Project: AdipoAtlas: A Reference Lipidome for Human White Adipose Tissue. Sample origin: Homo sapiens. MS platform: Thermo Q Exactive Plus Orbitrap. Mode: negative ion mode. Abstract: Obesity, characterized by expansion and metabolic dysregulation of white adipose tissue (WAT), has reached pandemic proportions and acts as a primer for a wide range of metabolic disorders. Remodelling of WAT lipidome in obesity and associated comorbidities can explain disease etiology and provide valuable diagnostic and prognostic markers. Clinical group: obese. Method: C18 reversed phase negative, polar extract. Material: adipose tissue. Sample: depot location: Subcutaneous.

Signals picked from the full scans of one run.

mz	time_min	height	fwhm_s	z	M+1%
172.830	13.58	3.3e4	19	-	-
514.893	13.59	5.3e5	108	1	11
508.876	13.59	2.0e5	138	-	-
504.864	13.59	1.5e5	100	-	-
216.937	13.59	6.6e4	13	-	-
588.837	13.59	6.1e4	64	-	-
354.909	13.59	4.4e4	63	-	-
634.821	13.59	3.2e4	63	-	-
372.901	13.60	1.4e5	149	-	-
578.869	13.60	1.1e5	95	-	-
498.916	13.60	8.4e4	103	-	-
530.867	13.60	7.9e4	102	-	-
236.759	13.60	4.6e4	57	-	-
230.900	13.60	4.5e4	25	-	-
458.868	13.60	3.3e4	19	-	-
463.896	13.61	4.4e4	97	-	-
366.875	13.61	3.2e4	81	-	-
440.889	13.62	2.2e5	143	-	-
225.897	13.62	3.6e4	45	-	-
226.963	13.63	3.8e4	57	-	-
364.938	13.64	6.4e4	113	-	-
666.842	13.64	5.2e4	94	-	-
430.860	13.64	3.6e4	44	-	-
284.924	13.65	5.5e4	80	-	-
526.866	13.66	6.7e4	94	-	-
265.951	13.70	6.1e4	104	-	-
379.931	13.70	3.5e4	36	-	-
160.976	13.71	9.1e4	4	-	-
332.922	13.71	8.2e4	150	-	-
380.863	13.71	4.0e4	80	-	-
378.918	13.76	1.1e6	149	-	-
300.902	13.76	1.6e5	112	-	-
395.908	13.76	6.3e4	71	-	-
298.887	13.76	5.6e4	77	-	-
448.850	13.76	3.3e4	58	-	-
598.855	13.77	7.1e4	94	-	-
560.886	13.77	5.8e4	101	-	-
506.861	13.77	5.3e4	77	-	-
574.848	13.77	3.9e4	68	-	-
724.813	13.77	3.2e4	69	-	-
